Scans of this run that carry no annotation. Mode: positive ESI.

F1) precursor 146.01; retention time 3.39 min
* 72.94:98
* 78.49:244
* 86.00:249
* 86.98:100
* 86.99:248
* 87.50:999
* 87.53:52
* 88.00:84
* 95.01:204
* 95.51:147
* 96.00:162
* 96.48:189
* 96.50:740
* 97.50:90
* 97.75:27
* 104.02:278
* 105.51:69
* 116.01:104
* 117.50:119
* 132.93:51
* 132.96:44
* 137.02:58

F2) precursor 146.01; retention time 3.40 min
* 70.55:80
* 70.94:85
* 77.99:285
* 78.49:135
* 78.99:90
* 82.06:90
* 84.03:91
* 86.00:331
* 86.99:370
* 87.50:771
* 87.99:138
* 89.59:69
* 89.91:79
* 95.01:662
* 95.07:52
* 95.99:103
* 96.00:114
* 96.35:51
* 96.50:999
* 99.01:43
* 102.94:81
* 104.00:140
* 113.96:88
* 116.48:83
* 127.98:63
* 130.94:85
* 138.97:99

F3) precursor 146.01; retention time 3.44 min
* 86.99:563
* 87.50:999
* 87.92:97
* 90.95:89
* 91.06:102
* 93.36:45
* 95.01:687
* 96.00:248
* 96.50:620
* 99.00:46
* 99.49:133
* 102.95:112
* 104.02:356
* 108.49:100
* 122.02:106

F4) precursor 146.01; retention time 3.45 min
* 77.99:108
* 78.49:259
* 86.98:72
* 87.47:97
* 87.50:999
* 88.00:119
* 95.01:699
* 96.00:203
* 96.50:624
* 96.56:62
* 96.61:60
* 96.64:67
* 96.77:62
* 97.50:51
* 101.93:56
* 104.00:91
* 104.02:284
* 105.50:179
* 108.49:37
* 117.50:154
* 118.81:30
* 134.92:40
* 136.91:75

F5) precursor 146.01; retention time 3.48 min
* 77.00:61
* 78.48:95
* 78.49:328
* 79.48:85
* 86.00:106
* 86.88:68
* 87.50:491
* 88.00:90
* 95.01:368
* 95.13:35
* 96.00:76
* 96.50:999
* 104.01:76
* 106.52:110
* 108.96:52
* 116.01:201
* 123.00:170
* 125.01:80
* 134.92:102

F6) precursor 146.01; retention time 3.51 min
* 71.93:86
* 74.98:135
* 77.99:106
* 78.49:161
* 86.00:272
* 86.99:350
* 87.50:546
* 90.95:187
* 91.46:156
* 95.00:211
* 96.00:112
* 96.50:999
* 97.50:124
* 97.82:46
* 107.97:143
* 108.49:134
* 117.50:132

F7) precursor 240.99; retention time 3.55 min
* 84.93:49
* 84.96:999
* 100.94:65
* 102.97:158
* 118.95:28
* 120.98:62
* 134.98:45
* 139.00:28
* 147.95:26
* 152.99:61
* 162.98:273
* 170.99:33
* 176.07:31
* 180.99:301
* 181.99:28
* 184.99:27
* 189.01:24
* 190.09:31
* 199.00:316
* 199.98:22
* 200.99:24
* 208.91:26
* 221.88:34

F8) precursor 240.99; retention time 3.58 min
* 74.59:31
* 84.41:78
* 84.93:47
* 84.96:999
* 88.97:45
* 102.97:278
* 120.98:83
* 134.98:103
* 138.99:91
* 152.99:112
* 159.96:65
* 162.95:40
* 162.98:261
* 165.33:39
* 165.93:34
* 166.98:30
* 180.98:555
* 181.95:33
* 198.99:97
* 211.08:26
* 217.01:71
* 226.06:36

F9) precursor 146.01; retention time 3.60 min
* 70.95:102
* 77.00:205
* 78.49:671
* 86.99:619
* 87.50:563
* 87.93:92
* 88.00:172
* 88.49:125
* 90.00:63
* 94.72:51
* 95.01:845
* 96.00:172
* 96.50:999
* 99.00:147
* 104.01:399
* 104.52:151
* 105.46:157
* 108.49:133
* 138.97:120

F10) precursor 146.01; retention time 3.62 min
* 78.49:139
* 79.48:21
* 86.99:51
* 87.48:94
* 87.50:391
* 88.00:171
* 89.94:52
* 90.95:54
* 95.01:117
* 95.51:74
* 96.00:111
* 96.50:999
* 97.00:93
* 99.00:38
* 102.96:58
* 104.01:173
* 108.49:122
* 117.50:107
* 124.98:71

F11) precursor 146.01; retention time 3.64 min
* 71.01:94
* 71.93:43
* 77.00:165
* 77.99:217
* 78.49:244
* 86.99:127
* 87.48:120
* 87.50:100
* 88.50:125
* 95.01:439
* 95.51:112
* 96.00:126
* 96.50:999
* 104.01:116
* 105.50:90
* 108.49:141
* 117.50:110
* 118.93:92
* 136.93:65

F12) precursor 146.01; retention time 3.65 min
* 72.94:106
* 79.48:107
* 86.99:302
* 87.50:766
* 88.48:63
* 91.97:37
* 92.32:99
* 95.01:407
* 96.00:230
* 96.50:999
* 99.01:103
* 99.49:201
* 104.00:114
* 104.02:125
* 104.52:155
* 108.50:90

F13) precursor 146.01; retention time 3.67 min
* 86.00:144
* 87.49:498
* 87.99:135
* 90.76:53
* 95.01:999
* 96.01:235
* 96.50:831
* 97.25:98
* 106.01:167
* 108.49:122

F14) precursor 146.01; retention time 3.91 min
* 77.99:165
* 78.49:345
* 78.82:207
* 79.02:66
* 86.99:262
* 87.10:63
* 87.48:123
* 87.50:168
* 90.70:121
* 95.01:112
* 96.00:82
* 96.46:117
* 96.50:999
* 104.01:132
* 104.52:102
* 108.49:48
* 116.01:124
* 116.47:81
* 117.50:302
* 130.96:79

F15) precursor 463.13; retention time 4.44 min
* 91.06:105
* 149.04:38
* 167.06:91
* 169.04:32
* 207.03:64
* 209.01:32
* 223.06:415
* 224.07:50
* 225.04:999
* 226.04:192
* 227.02:98
* 267.00:109
* 268.00:31
* 268.98:41
* 281.05:118
* 283.03:171
* 284.03:34
* 285.01:84
* 297.08:44
* 299.06:626
* 300.06:98
* 301.06:32
* 355.07:99
* 356.07:53
* 359.03:25

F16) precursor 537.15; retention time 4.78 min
* 91.06:452
* 167.05:178
* 169.02:131
* 207.00:94
* 223.06:275
* 224.07:85
* 225.04:999
* 233.30:92
* 266.99:148
* 268.98:181
* 281.06:146
* 282.28:611
* 283.03:84
* 285.01:749
* 286.01:213
* 299.06:818
* 299.30:127
* 300.06:151
* 301.06:123
* 325.01:98
* 355.07:958
* 356.07:264
* 371.05:143
* 371.10:218
* 382.80:132
* 420.23:123
* 497.28:737
* 498.29:117

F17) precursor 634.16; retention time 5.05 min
* 632.95:6
* 633.00:7
* 633.15:999
* 634.15:878

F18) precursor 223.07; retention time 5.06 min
* 73.03:43
* 73.05:39
* 75.02:53
* 91.06:197
* 119.00:57
* 132.96:54
* 136.04:50
* 137.01:95
* 137.99:46
* 151.03:171
* 155.02:71
* 169.04:496
* 171.01:197
* 182.99:39
* 189.02:103
* 191.00:339
* 192.00:46
* 193.98:35
* 194.99:80
* 196.97:155
* 198.99:85
* 206.18:48
* 206.99:46
* 207.03:530
* 209.01:999
* 210.01:90
* 217.00:43
* 223.06:161

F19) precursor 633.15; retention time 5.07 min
* 91.06:10
* 92.06:9
* 225.06:9
* 226.04:10
* 227.05:14
* 229.04:7
* 285.01:7
* 286.01:5
* 287.01:7
* 300.07:12
* 301.06:9
* 302.06:10
* 303.06:6
* 357.07:11
* 358.07:7
* 359.06:11
* 360.03:6
* 360.07:6
* 361.02:7
* 375.08:6
* 632.82:5
* 633.02:18
* 633.15:999
* 633.45:15

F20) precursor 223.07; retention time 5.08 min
* 83.93:261
* 91.06:542
* 93.97:273
* 96.93:238
* 103.96:162
* 112.95:241
* 114.95:157
* 119.95:247
* 120.00:157
* 120.95:256
* 124.86:127
* 125.71:165
* 132.96:325
* 137.01:491
* 142.95:172
* 147.03:277
* 150.05:306
* 155.97:157
* 159.95:278
* 169.04:398
* 177.96:169
* 178.11:176
* 189.01:214
* 191.00:466
* 196.97:233
* 207.03:211
* 209.02:999
* 223.19:211

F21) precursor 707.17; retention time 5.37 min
* 91.06:7
* 223.07:6
* 225.05:14
* 227.05:10
* 287.01:6
* 299.06:7
* 301.06:11
* 302.06:6
* 357.07:12
* 358.07:6
* 359.08:5
* 431.09:6
* 706.97:5
* 707.17:999
* 707.46:12
* 707.51:9

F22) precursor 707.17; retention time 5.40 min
* 74.04:18
* 91.06:19
* 123.94:18
* 135.09:19
* 151.05:28
* 184.89:23
* 227.04:26
* 283.06:23
* 285.02:24
* 285.89:18
* 302.83:21
* 304.03:22
* 343.02:18
* 355.13:17
* 365.20:29
* 371.18:20
* 381.30:18
* 392.33:17
* 479.68:25
* 503.15:20
* 523.20:20
* 679.44:22
* 680.97:17
* 693.61:20
* 705.54:23
* 707.04:29
* 707.17:999
* 707.48:214

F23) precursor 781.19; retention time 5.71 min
* 73.04:18
* 74.05:6
* 91.06:7
* 164.15:8
* 223.06:11
* 225.04:19
* 227.04:23
* 268.98:8
* 285.01:10
* 285.04:8
* 287.01:8
* 299.06:21
* 300.06:17
* 301.06:28
* 302.05:14
* 355.06:11
* 356.07:15
* 357.07:34
* 360.04:7
* 362.02:7
* 373.10:10
* 375.10:8
* 404.19:7
* 418.04:7
* 431.08:9
* 432.09:7
* 437.21:7
* 781.19:999

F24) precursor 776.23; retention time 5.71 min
* 73.04:317
* 91.06:440
* 149.05:136
* 167.06:333
* 223.06:410
* 225.04:743
* 239.10:98
* 267.00:77
* 281.05:100
* 283.03:156
* 285.01:400
* 287.01:80
* 297.08:81
* 299.06:999
* 300.06:220
* 301.06:138
* 303.02:137
* 355.07:954
* 356.07:315
* 357.07:116
* 359.03:406
* 360.03:125
* 371.10:542
* 372.10:132
* 429.09:396
* 430.09:82
* 445.12:167
* 503.11:105

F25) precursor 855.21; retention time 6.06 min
* 91.06:28
* 149.05:15
* 167.06:25
* 168.06:11
* 223.06:16
* 225.05:20
* 226.04:13
* 227.04:31
* 228.04:11
* 269.00:13
* 285.01:21
* 286.01:26
* 287.01:25
* 299.07:20
* 300.06:33
* 301.06:34
* 302.06:16
* 303.06:11
* 355.07:16
* 356.07:21
* 357.07:40
* 358.06:17
* 359.07:19
* 360.03:21
* 361.03:16
* 373.10:28
* 431.08:12
* 855.21:999

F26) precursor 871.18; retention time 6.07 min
* 90.98:65
* 119.96:33
* 158.96:109
* 179.84:44
* 181.95:35
* 184.88:53
* 193.08:41
* 203.07:37
* 225.04:52
* 251.09:32
* 317.14:43
* 372.14:66
* 389.01:35
* 389.13:33
* 453.16:34
* 485.36:44
* 500.81:34
* 567.02:33
* 575.50:36
* 587.54:41
* 657.57:33
* 677.11:35
* 689.33:45
* 703.44:33
* 796.53:91
* 813.73:33
* 830.02:44
* 871.18:999

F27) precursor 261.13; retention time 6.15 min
* 71.94:48
* 73.01:41
* 102.91:23
* 116.97:82
* 117.98:33
* 119.06:35
* 126.96:32
* 133.11:78
* 145.06:29
* 152.98:40
* 158.08:24
* 164.11:42
* 165.11:23
* 170.99:70
* 172.95:32
* 175.11:55
* 176.00:29
* 178.05:39
* 189.00:37
* 190.98:40
* 194.01:122
* 199.06:31
* 212.12:29
* 220.87:62
* 223.88:22
* 233.90:35
* 251.91:49
* 261.13:999

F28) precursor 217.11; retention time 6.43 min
* 80.95:131
* 90.98:94
* 116.97:54
* 153.94:84
* 164.95:117
* 217.11:999

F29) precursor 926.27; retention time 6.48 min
* 73.05:270
* 91.06:575
* 149.04:162
* 167.06:347
* 223.07:326
* 225.04:488
* 226.04:193
* 285.01:584
* 286.01:185
* 287.01:156
* 299.06:999
* 300.06:455
* 301.06:344
* 355.07:903
* 356.07:579
* 357.07:336
* 359.03:611
* 360.03:258
* 361.03:186
* 371.10:611
* 372.10:365
* 373.10:260
* 429.09:355
* 430.09:214
* 431.09:195
* 445.12:191
* 446.12:180
* 447.12:151

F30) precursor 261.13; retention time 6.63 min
* 91.05:33
* 92.95:34
* 105.07:59
* 107.05:39
* 107.09:47
* 116.97:30
* 121.07:46
* 124.05:51
* 131.04:50
* 144.09:35
* 145.06:61
* 161.09:41
* 171.00:175
* 176.00:73
* 192.02:34
* 194.01:168
* 210.89:94
* 210.98:32
* 211.89:46
* 220.18:32
* 227.14:47
* 228.89:107
* 231.03:51
* 233.89:29
* 238.88:85
* 245.15:52
* 251.91:31
* 261.13:999

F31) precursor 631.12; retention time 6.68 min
* 80.95:24
* 90.98:62
* 153.05:14
* 158.96:35
* 160.98:14
* 161.03:19
* 163.00:20
* 175.21:15
* 184.88:17
* 193.13:17
* 226.96:73
* 279.09:13
* 299.06:12
* 361.96:14
* 371.17:18
* 410.88:20
* 427.85:13
* 431.11:19
* 437.19:17
* 450.85:16
* 524.85:13
* 526.19:19
* 585.54:12
* 630.87:12
* 631.03:24
* 631.11:999
* 631.35:33
* 631.44:66

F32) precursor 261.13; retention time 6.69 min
* 111.08:32
* 115.97:29
* 119.09:33
* 120.40:24
* 121.10:25
* 122.07:57
* 130.95:34
* 133.05:55
* 140.08:28
* 147.00:32
* 152.98:73
* 153.98:33
* 162.95:32
* 171.00:36
* 189.00:26
* 194.01:119
* 202.12:24
* 204.99:31
* 205.12:27
* 215.89:62
* 220.87:50
* 228.90:27
* 233.89:32
* 238.89:45
* 256.89:29
* 261.07:38
* 261.13:999
* 261.39:56

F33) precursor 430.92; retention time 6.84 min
* 90.98:668
* 91.00:124
* 91.90:45
* 116.99:65
* 117.96:53
* 139.65:84
* 158.02:78
* 158.97:980
* 162.99:59
* 195.02:70
* 203.01:58
* 213.00:60
* 226.91:67
* 226.95:999
* 251.04:74
* 263.00:44
* 263.05:58
* 295.02:49
* 352.88:67
* 371.19:122
* 390.37:48
* 431.16:141
* 431.20:101
* 431.26:71

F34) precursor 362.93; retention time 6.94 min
* 90.98:999
* 91.98:61
* 111.97:81
* 129.50:53
* 132.99:89
* 158.96:646
* 184.99:74
* 188.99:69
* 197.06:37
* 214.86:54
* 222.98:77
* 226.95:353
* 250.11:89
* 261.11:50
* 270.88:63
* 279.00:43
* 295.09:152
* 296.09:52
* 300.88:110
* 302.98:72
* 363.16:96

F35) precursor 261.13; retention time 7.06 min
* 79.01:41
* 95.09:32
* 105.07:89
* 107.09:46
* 110.96:22
* 122.05:36
* 122.10:51
* 133.08:66
* 135.68:51
* 143.09:37
* 146.04:31
* 147.05:33
* 152.96:26
* 152.99:22
* 154.94:41
* 161.09:33
* 163.11:25
* 164.10:67
* 171.00:201
* 175.33:20
* 193.12:36
* 194.01:116
* 195.89:20
* 206.12:22
* 220.87:26
* 256.89:23
* 261.13:999

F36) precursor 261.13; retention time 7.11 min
* 76.93:31
* 91.06:26
* 95.09:29
* 104.93:45
* 107.05:136
* 115.96:24
* 119.09:34
* 133.07:28
* 135.00:27
* 141.07:50
* 159.08:33
* 169.08:31
* 170.99:59
* 172.00:29
* 172.99:48
* 176.11:42
* 178.13:31
* 190.99:36
* 198.90:24
* 201.00:43
* 201.14:24
* 206.12:41
* 210.89:39
* 220.88:28
* 238.00:41
* 246.91:61
* 251.90:26
* 261.13:999

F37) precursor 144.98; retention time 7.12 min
* 93.67:35
* 98.95:68
* 103.96:50
* 105.94:37
* 108.95:26
* 121.94:46
* 121.97:999
* 131.96:275
* 132.73:39
* 134.02:30

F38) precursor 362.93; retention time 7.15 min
* 90.95:113
* 90.98:946
* 121.97:113
* 130.15:166
* 158.79:81
* 158.94:43
* 158.96:999
* 184.99:122
* 226.95:284
* 283.13:79
* 287.15:66
* 294.94:74
* 295.10:326
* 298.87:120
* 305.13:85
* 317.89:102
* 363.00:85

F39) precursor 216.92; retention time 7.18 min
* 80.95:113
* 90.98:76
* 120.97:51
* 122.08:112
* 131.07:71
* 217.10:999

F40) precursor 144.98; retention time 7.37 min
* 98.95:54
* 103.95:152
* 121.97:999
* 131.96:223

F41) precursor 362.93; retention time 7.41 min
* 90.98:860
* 93.02:51
* 116.95:41
* 118.95:43
* 121.94:55
* 154.71:46
* 158.97:999
* 159.97:30
* 160.04:46
* 226.95:645
* 227.07:51
* 227.95:31
* 261.15:61
* 316.98:42
* 363.18:113
* 363.25:90

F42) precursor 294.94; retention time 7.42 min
* 90.98:246
* 137.00:47
* 151.09:100
* 158.97:999
* 181.08:134
* 213.11:79
* 226.95:454
* 295.01:65
* 295.12:88

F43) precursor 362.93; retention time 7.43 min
* 90.98:980
* 128.11:137
* 152.20:195
* 158.97:999
* 159.97:110
* 160.04:71
* 164.11:95
* 176.88:66
* 184.89:84
* 189.91:81
* 223.07:76
* 226.95:793
* 226.99:50
* 277.12:115
* 294.12:62
* 303.16:89
* 317.05:77
* 320.20:51
* 363.28:75

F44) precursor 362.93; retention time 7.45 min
* 90.98:937
* 107.97:80
* 152.95:63
* 155.06:59
* 158.97:999
* 170.96:74
* 184.90:93
* 207.00:41
* 226.95:911
* 227.51:65
* 227.78:86
* 228.96:66
* 253.96:85
* 316.19:76
* 320.17:38
* 322.09:40
* 340.99:66
* 363.09:42
* 363.16:106
* 363.29:63

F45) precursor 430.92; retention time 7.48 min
* 90.98:949
* 107.09:55
* 119.09:36
* 135.00:44
* 158.97:703
* 159.01:24
* 159.97:24
* 161.02:22
* 162.02:21
* 195.10:36
* 226.86:40
* 226.91:37
* 226.95:999
* 238.91:43
* 283.10:47
* 294.10:58
* 295.08:31
* 304.99:28
* 312.31:28
* 323.11:32
* 347.00:22
* 347.26:34
* 372.16:46
* 412.98:33
* 431.18:107
* 431.29:25

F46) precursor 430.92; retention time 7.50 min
* 80.94:27
* 90.12:21
* 90.98:999
* 91.94:36
* 135.08:24
* 148.08:25
* 158.97:872
* 159.96:44
* 161.02:34
* 183.00:26
* 217.09:54
* 226.91:23
* 226.95:883
* 227.96:36
* 240.96:21
* 252.88:30
* 263.99:36
* 344.16:27
* 347.02:31
* 371.15:22
* 373.16:37
* 431.16:41
* 431.23:21
* 431.26:46

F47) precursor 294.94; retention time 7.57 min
* 90.98:465
* 116.97:61
* 152.12:76
* 158.97:999
* 176.11:50
* 177.09:99
* 226.95:189

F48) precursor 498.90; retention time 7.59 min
* 90.98:531
* 130.16:22
* 145.94:21
* 148.00:29
* 149.06:24
* 158.97:445
* 161.02:28
* 226.95:999
* 227.93:29
* 233.91:22
* 235.14:22
* 236.95:33
* 294.17:22
* 315.19:23
* 331.15:21
* 349.19:28
* 354.10:23
* 362.92:35
* 363.19:23
* 363.23:25
* 457.12:22
* 483.30:35
* 499.23:73
* 499.28:68

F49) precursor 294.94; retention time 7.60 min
* 90.97:159
* 158.96:999
* 159.18:51
* 162.30:51
* 179.07:82
* 214.12:62
* 226.95:404
* 254.98:67
* 295.09:61

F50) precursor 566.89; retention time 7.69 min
* 90.98:377
* 116.76:23
* 158.97:303
* 226.95:999
* 227.95:45
* 265.95:21
* 282.28:32
* 294.94:41
* 362.93:149
* 430.92:53
* 537.13:23
* 565.32:22
* 566.58:42

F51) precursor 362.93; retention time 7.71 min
* 90.98:999
* 91.98:47
* 108.99:29
* 123.63:49
* 149.14:26
* 158.97:978
* 225.06:31
* 226.87:25
* 226.95:715
* 227.03:29
* 227.95:29
* 228.95:24
* 363.17:35
* 363.20:82
* 363.29:23

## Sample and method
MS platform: Maxis II HD Bruker q-TOF
Study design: A library of pure natural product standards isolated from various species was analyzed by untargeted LC-MS/MS in positive ion mode to build spectral libraries. of 96-well plates were pooled by column, and blank runs are included.
Run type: blank
Project: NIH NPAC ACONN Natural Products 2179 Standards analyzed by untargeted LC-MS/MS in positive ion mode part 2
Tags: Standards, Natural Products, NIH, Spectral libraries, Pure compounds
